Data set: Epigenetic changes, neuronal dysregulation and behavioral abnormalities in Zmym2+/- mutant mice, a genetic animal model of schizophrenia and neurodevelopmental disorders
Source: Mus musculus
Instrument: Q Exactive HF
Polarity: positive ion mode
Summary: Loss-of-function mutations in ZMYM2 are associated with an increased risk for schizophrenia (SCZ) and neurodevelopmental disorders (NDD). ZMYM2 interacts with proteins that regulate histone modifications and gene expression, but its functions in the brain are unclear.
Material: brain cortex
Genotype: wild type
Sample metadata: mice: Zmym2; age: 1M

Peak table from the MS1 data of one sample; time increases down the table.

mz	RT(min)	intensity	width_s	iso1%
158.118	9.54	1.9e6	4	8
104.071	9.54	5.5e5	1	6
147.113	9.54	3.2e5	1	-
74.097	9.54	1.4e6	2	-
118.066	9.54	2.7e5	2	-
148.061	9.55	6.7e5	2	-
167.013	9.55	2.2e6	4	-
104.107	9.55	1.4e6	1	-
124.087	9.55	1.2e6	1	-
130.087	9.55	4.9e5	1	-
146.118	9.56	3.6e5	1	-
189.135	9.57	1.1e6	1	-
134.045	9.57	4.1e5	6	-
72.081	9.57	3.5e5	1	-
104.071	9.57	5.4e5	6	-
104.107	9.58	1.4e6	5	-
156.077	9.58	1.7e6	4	7
74.097	9.58	1.5e6	4	-
170.033	9.59	3.5e5	3	-
89.107	9.59	7.6e5	1	-
84.960	9.60	7.0e5	2	-
146.118	9.60	3.3e5	9	11
72.081	9.60	1.7e6	2	-
156.077	9.60	1.6e6	4	-
158.118	9.60	7.7e5	2	-
84.081	9.61	1.2e6	5	-
124.087	9.61	1.2e6	4	-
189.135	9.61	2.5e6	5	8
148.116	9.61	1.8e6	4	3
216.086	9.61	4.9e5	47	-
167.013	9.61	2.1e6	2	-
129.103	9.61	3.5e5	2	-
72.081	9.62	2.2e6	1	6
170.033	9.62	4.7e5	4	-
124.087	9.62	1.3e6	1	-
125.987	9.63	3.2e6	6	-
142.027	9.63	2.2e6	2	-
114.067	9.63	1.1e6	7	-
72.081	9.63	2.6e6	2	5
89.107	9.63	1.5e6	7	5
118.087	9.64	2.1e6	2	-
123.056	9.64	3.3e5	6	-
198.186	9.64	1.8e6	1	-
124.087	9.64	1.3e6	3	-
84.960	9.64	7.2e5	3	-
148.061	9.64	6.0e5	1	-
158.027	9.64	4.9e5	26	-
134.045	9.64	3.6e5	1	-
118.065	9.64	2.8e5	5	-
118.087	9.65	2.1e6	6	-
196.170	9.65	1.1e6	19	-
74.097	9.66	1.4e6	5	-
130.087	9.66	2.9e6	2	-
72.081	9.66	2.3e6	3	-
118.065	9.66	2.7e5	2	-
189.135	9.68	9.9e5	2	-
148.061	9.68	6.1e5	6	-
114.067	9.68	1.2e6	2	-
156.077	9.68	6.1e5	4	-
198.186	9.69	1.8e6	39	-
167.013	9.69	1.8e6	1	-
142.027	9.70	1.7e6	1	-
189.135	9.71	4.7e5	3	-
118.087	9.71	1.7e6	4	-
134.045	9.71	3.5e5	2	-
167.013	9.72	1.8e6	3	-
142.027	9.72	1.7e6	3	-
104.071	9.72	5.0e5	8	-
74.097	9.72	1.4e6	2	-
104.107	9.73	8.7e5	23	-
118.066	9.74	2.8e5	4	-
74.097	9.74	1.4e6	1	-
114.067	9.74	1.2e6	7	-
124.087	9.74	1.1e6	2	-
132.077	9.75	3.5e6	2	-
125.987	9.75	2.7e6	4	-
191.139	9.75	1.4e6	6	9
74.097	9.75	1.4e6	2	-
134.045	9.75	3.6e5	11	-
123.056	9.75	3.4e5	3	-
229.155	9.75	2.0e6	6	13
143.997	9.75	2.9e5	10	-
118.087	9.76	1.5e6	1	-
147.113	9.77	1.4e6	3	-
247.167	9.78	2.3e6	51	-
100.076	9.78	2.0e6	1	-
142.027	9.78	1.4e6	3	-
342.250	9.78	6.1e5	5	19
148.061	9.78	5.7e5	2	-
130.087	9.78	3.9e5	2	-
132.077	9.79	3.1e6	2	-
123.056	9.79	3.1e5	1	-
104.071	9.80	4.5e5	2	-
123.056	9.80	3.2e5	2	-
125.987	9.80	2.4e6	1	-
148.061	9.80	5.4e5	2	-
142.027	9.81	1.2e6	4	-
167.013	9.82	1.5e6	4	-
118.087	9.82	1.5e6	3	-
74.097	9.82	1.4e6	5	-
124.087	9.82	1.2e6	6	-
125.987	9.82	2.6e6	6	-
146.165	9.82	3.6e5	16	-
100.076	9.82	2.1e6	4	-
161.129	9.82	4.8e5	2	-
144.102	9.82	4.4e5	5	-
72.081	9.83	3.9e5	2	-
100.076	9.84	2.0e6	2	-
126.103	9.84	1.1e6	1	-
126.103	9.86	3.1e6	1	-
104.071	9.86	4.7e5	8	-
123.056	9.86	3.4e5	4	-
109.076	9.86	2.7e5	2	-
127.106	9.87	2.7e5	2	-
125.987	9.87	2.3e6	1	-
142.027	9.87	1.0e6	5	-
132.077	9.88	2.6e6	1	-
114.067	9.88	1.1e6	10	-
109.076	9.88	4.4e5	1	8
118.066	9.89	2.8e5	3	-
109.076	9.90	4.8e5	2	8
74.097	9.91	1.4e6	1	-
124.087	9.91	1.1e6	3	-
147.113	9.92	5.6e5	2	-
132.077	9.93	2.6e6	2	-
74.097	9.93	1.3e6	2	-
118.065	9.93	2.7e5	2	-
130.087	9.93	2.7e5	14	-
161.129	9.93	2.0e6	4	9
167.013	9.94	1.5e6	2	-
132.077	9.95	2.3e6	2	-
100.076	9.95	2.0e6	2	-
127.107	9.95	2.7e5	1	-
227.114	9.96	3.5e5	1	-
122.072	9.97	3.3e5	1	-
175.119	9.98	3.3e6	3	-
132.077	9.98	2.7e6	4	-
100.076	9.98	2.1e6	4	-
167.013	9.98	1.4e6	5	-
74.097	9.98	1.3e6	3	-
118.087	9.98	1.2e6	4	-
114.067	9.98	1.2e6	7	-
124.087	9.98	1.1e6	4	-
142.027	9.98	9.2e5	5	-
147.113	9.98	5.7e5	3	-
104.071	9.98	4.6e5	3	-
118.065	9.98	2.7e5	4	-
174.160	9.99	2.7e5	7	10
126.103	10.00	1.7e6	2	-
104.071	10.00	4.7e5	1	-
125.987	10.00	2.1e6	2	-
74.097	10.00	1.3e6	3	-
189.171	10.00	3.0e5	6	9
124.087	10.01	1.1e6	1	-
147.113	10.01	5.0e5	3	-
144.048	10.01	2.9e5	2	-
227.114	10.01	2.8e6	4	10
123.056	10.01	3.5e5	4	-
122.072	10.02	8.6e5	5	-
100.076	10.02	2.0e6	2	-
104.071	10.03	4.8e5	2	-
118.065	10.03	3.0e5	4	-
118.087	10.04	1.2e6	5	-
124.087	10.04	1.1e6	3	-
196.170	10.04	1.1e6	11	-
158.027	10.04	5.3e5	6	-
134.045	10.04	3.2e5	7	-
167.013	10.04	1.2e6	4	-
147.113	10.05	4.8e5	3	-
161.129	10.06	4.1e5	4	-
104.071	10.06	4.7e5	2	-
142.027	10.07	7.1e5	4	-
100.076	10.08	2.1e6	2	-
84.960	10.09	4.4e5	2	-
124.087	10.10	9.9e5	2	-
170.093	10.10	5.3e5	3	-
123.056	10.11	3.1e5	5	-
188.176	10.11	3.4e6	5	9
125.987	10.11	2.0e6	2	-
74.097	10.11	1.3e6	3	-
167.013	10.11	1.2e6	2	-
110.072	10.11	6.0e5	4	-
223.119	10.11	4.6e5	5	11
147.113	10.11	4.4e5	4	-
263.112	10.11	3.3e5	6	11
86.060	10.11	2.7e5	30	6
132.077	10.12	3.2e6	3	-
100.076	10.12	2.3e6	4	-
170.093	10.12	6.2e5	1	8
157.080	10.12	5.4e5	4	3
104.071	10.12	5.3e5	1	-
279.085	10.12	3.6e5	6	12
161.129	10.12	3.0e5	5	-
118.065	10.13	2.7e5	4	-
125.987	10.13	2.0e6	4	-
74.097	10.13	1.3e6	3	-
170.093	10.13	5.8e5	3	-
148.061	10.13	5.2e5	15	-
104.071	10.13	5.1e5	4	-
110.072	10.13	4.8e5	2	-
158.027	10.14	4.8e5	3	-
449.624	10.14	3.7e5	6	84
196.170	10.15	1.1e6	3	-
167.013	10.16	1.2e6	3	-
114.067	10.16	1.2e6	3	-
124.087	10.16	1.1e6	2	-
132.077	10.17	3.0e6	6	-
74.097	10.17	1.2e6	2	-
158.027	10.17	4.4e5	1	-
158.027	10.18	4.8e5	1	-
125.987	10.20	1.8e6	3	-
147.113	10.20	2.7e5	12	-
144.102	10.20	5.1e5	1	-
74.097	10.21	1.2e6	2	-
241.155	10.21	3.3e6	12	13
142.027	10.21	5.9e5	3	-
134.045	10.21	2.7e5	10	-
146.165	10.22	4.3e5	2	-
123.056	10.22	3.3e5	6	-
132.077	10.22	1.5e6	2	-
118.087	10.23	1.1e6	2	-
100.076	10.23	2.1e6	6	-
104.071	10.23	3.9e5	1	-
196.170	10.24	1.0e6	3	-
132.077	10.24	1.5e6	3	-
142.027	10.24	5.7e5	3	-
123.056	10.24	3.4e5	1	-
125.987	10.26	2.0e6	4	-
74.097	10.26	1.3e6	7	-
196.170	10.26	1.0e6	2	-
124.087	10.26	1.0e6	7	-
146.165	10.26	4.8e5	4	-
84.960	10.26	4.3e5	2	-
72.081	10.26	4.0e5	4	5
123.056	10.26	3.2e5	2	-
118.065	10.26	2.9e5	9	-
144.102	10.27	2.1e6	4	7
118.087	10.27	1.2e6	3	-
158.027	10.27	5.0e5	2	-
216.086	10.27	4.9e5	20	-
196.170	10.29	1.0e6	2	-
104.071	10.29	4.5e5	5	-
125.987	10.29	1.8e6	3	-
167.013	10.29	1.1e6	7	-
124.087	10.29	1.1e6	2	-
142.027	10.29	5.6e5	5	-
104.107	10.29	3.9e5	6	-
84.960	10.29	3.8e5	2	-
118.065	10.30	2.9e5	4	-
158.027	10.30	5.2e5	5	-
216.086	10.30	5.1e5	4	-
132.077	10.31	1.5e6	8	-
198.186	10.32	1.8e6	6	-
118.087	10.32	1.1e6	4	-
196.170	10.32	1.0e6	3	-
124.087	10.33	1.0e6	5	-
146.165	10.33	4.9e5	2	-
123.056	10.33	3.2e5	3	-
167.013	10.33	1.1e6	6	-
100.076	10.33	2.1e6	1	-
464.300	10.34	4.8e5	7	11
231.170	10.34	7.9e5	1	-
100.076	10.35	2.1e6	2	-
148.061	10.35	4.2e5	2	-
464.634	10.35	3.1e5	7	46
125.987	10.36	1.7e6	4	-
175.119	10.36	5.5e5	3	-
146.165	10.36	5.4e5	2	-
216.086	10.36	5.2e5	5	-
84.960	10.36	4.2e5	13	-
118.065	10.36	2.8e5	2	-
125.987	10.37	1.6e6	2	-
196.170	10.38	1.0e6	3	-
241.155	10.38	3.0e6	3	-
114.067	10.38	1.2e6	10	-
148.061	10.38	4.4e5	2	-
74.097	10.39	1.2e6	2	-
100.076	10.41	2.1e6	3	-
124.087	10.41	9.0e5	1	-
162.113	10.42	3.4e5	3	-
74.097	10.42	1.1e6	2	-
146.165	10.42	6.1e5	5	-
231.116	10.42	5.8e5	116	-
158.027	10.42	4.9e5	6	-
118.065	10.42	2.9e5	5	-
132.077	10.42	1.4e6	5	-
167.013	10.42	1.0e6	2	-
175.119	10.42	4.9e5	2	-
148.061	10.42	4.3e5	3	-
125.987	10.43	1.7e6	4	-
399.145	10.43	1.3e6	9	17
104.071	10.43	4.5e5	4	-
162.113	10.43	3.4e5	2	-
241.155	10.43	2.9e6	5	-
132.077	10.43	1.4e6	3	-
74.097	10.44	1.2e6	3	-
124.087	10.46	9.3e5	3	-
100.076	10.46	2.2e6	2	-
196.170	10.46	1.0e6	4	-
123.056	10.46	3.4e5	6	-
216.086	10.47	4.6e5	2	-
118.087	10.47	1.0e6	2	-
125.987	10.49	1.6e6	4	-
132.077	10.49	1.2e6	5	-
118.087	10.49	1.0e6	1	-
167.013	10.49	1.0e6	4	-
196.170	10.49	9.5e5	1	-
124.087	10.49	9.5e5	1	-
175.144	10.49	6.5e5	1	-
74.097	10.50	1.1e6	2	-
123.056	10.50	3.1e5	2	-
146.165	10.50	6.4e5	4	-
84.960	10.50	4.0e5	20	-
162.113	10.51	3.0e5	3	-
124.087	10.52	9.7e5	4	-
229.155	10.53	6.5e5	3	-
158.027	10.53	5.0e5	3	-
118.065	10.54	2.8e5	2	-
118.087	10.55	1.1e6	4	-
252.144	10.55	5.1e5	5	12
175.144	10.55	1.6e6	6	-
125.987	10.55	1.6e6	7	-
74.097	10.55	1.1e6	4	-
146.165	10.55	7.3e5	4	-
478.975	10.55	5.3e5	7	66
148.061	10.55	4.2e5	3	-
104.071	10.55	3.7e5	6	-
162.113	10.55	2.7e5	3	-
100.076	10.56	2.0e6	2	-
229.155	10.57	1.0e6	4	13
100.076	10.58	2.1e6	2	-
158.027	10.58	5.1e5	2	-
132.077	10.59	1.1e6	1	-
124.087	10.59	9.0e5	1	-
104.071	10.60	3.9e5	3	-
118.065	10.60	2.7e5	4	-
74.097	10.61	1.1e6	5	-
124.087	10.61	9.3e5	2	-
118.087	10.62	1.1e6	4	-
167.013	10.63	9.4e5	12	-
123.056	10.63	3.2e5	8	-
132.077	10.63	1.4e6	2	-
104.107	10.63	5.9e5	3	-
146.165	10.64	9.3e5	5	-
175.119	10.64	5.4e5	7	-
114.067	10.64	1.0e6	12	-
198.124	10.64	2.9e5	7	-
161.129	10.65	1.9e6	10	-
158.027	10.65	4.8e5	3	-
100.076	10.65	2.1e6	2	-
124.087	10.65	8.8e5	2	-
148.061	10.65	4.1e5	1	-
132.077	10.66	1.9e6	2	-
247.167	10.66	1.7e6	5	-
196.170	10.66	1.0e6	4	-
104.071	10.66	4.3e5	12	-
259.108	10.67	5.4e5	2	-
146.165	10.68	1.2e6	4	-
118.065	10.68	3.3e5	11	-
247.167	10.69	1.6e6	96	-
125.987	10.69	1.5e6	9	-
113.108	10.69	5.7e5	5	7
258.116	10.70	2.2e6	6	-
100.076	10.70	2.1e6	1	-
405.635	10.70	6.2e5	6	-
258.095	10.70	5.7e5	2	-
258.092	10.70	4.6e5	3	-
537.697	10.70	3.6e5	6	-
418.231	10.70	3.7e5	8	-
259.108	10.70	1.2e6	6	-
100.076	10.71	2.2e6	6	-
553.170	10.72	1.7e6	7	-
281.095	10.72	1.1e6	8	16
125.000	10.72	8.8e5	5	-
534.187	10.72	9.9e5	4	44
794.297	10.72	9.2e5	5	31
662.738	10.72	5.1e5	4	49
665.747	10.72	3.9e5	4	52
342.062	10.72	3.9e5	6	-
86.096	10.72	2.6e5	7	-
277.084	10.73	6.6e5	6	-
141.001	10.73	2.9e5	11	-
184.074	10.74	6.5e5	6	-
74.097	10.74	1.1e6	3	-
124.087	10.74	9.7e5	7	8
297.069	10.74	4.7e5	10	-
539.201	10.74	4.3e5	7	-
554.172	10.74	3.9e5	6	-
196.170	10.75	1.1e6	6	-
298.064	10.75	4.6e5	9	-
146.165	10.76	1.3e6	1	-
216.086	10.76	5.6e5	24	-
198.186	10.76	1.9e6	19	-
123.056	10.77	3.6e5	11	-
493.985	10.77	4.0e5	7	-
241.155	10.77	2.4e6	12	-
118.087	10.77	9.9e5	7	-
241.130	10.77	5.5e5	6	13
198.186	10.78	1.8e6	1	-
118.087	10.79	1.1e6	2	-
